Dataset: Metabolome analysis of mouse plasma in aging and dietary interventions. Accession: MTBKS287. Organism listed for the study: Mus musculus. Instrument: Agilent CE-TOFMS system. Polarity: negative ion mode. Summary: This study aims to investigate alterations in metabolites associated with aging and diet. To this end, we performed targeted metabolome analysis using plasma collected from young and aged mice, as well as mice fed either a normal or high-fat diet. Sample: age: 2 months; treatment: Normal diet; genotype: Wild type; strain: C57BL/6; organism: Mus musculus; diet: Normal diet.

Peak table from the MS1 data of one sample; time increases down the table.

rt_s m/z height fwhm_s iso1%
1075 118.337 2.0e3 4 -
1075 91.035 1.6e3 17 -
1075 61.117 2.7e3 3 -
1076 60.935 2.5e3 5 -
1077 60.129 8.8e3 7 -
1078 119.516 1.8e4 5 -
1078 60.609 3.6e3 7 -
1079 120.562 3.6e3 6 -
1079 61.272 2.2e3 5 -
1079 118.407 2.0e3 9 -
1079 682.024 1.9e3 46 -
1079 120.606 3.5e3 3 -
1079 157.125 1.9e3 14 -
1080 120.173 7.4e3 7 -
1080 61.090 3.1e3 19 -
1081 120.306 5.3e3 9 -
1081 61.145 2.5e3 9 -
1081 118.730 1.7e3 7 -
1081 118.831 1.6e3 5 -
1081 58.722 4.2e3 6 -
1081 124.035 2.0e3 7 -
1081 118.933 2.0e3 4 -
1082 118.224 2.1e3 7 -
1082 118.097 2.1e3 3 -
1082 121.419 1.9e3 5 -
1083 59.887 8.6e3 6 -
1083 194.983 2.0e3 13 -
1083 120.894 2.7e3 7 -
1083 75.980 2.5e3 134 -
1084 59.541 1.9e4 5 -
1084 118.895 1.7e3 11 -
1085 61.299 2.0e3 5 -
1085 118.971 1.6e3 5 -
1086 92.133 9.3e3 20 -
1086 120.677 3.3e3 4 -
1086 118.400 1.8e3 7 -
1087 58.700 4.2e3 5 -
1087 123.993 1.8e3 9 -
1087 59.983 1.5e4 9 -
1087 92.191 4.2e3 9 -
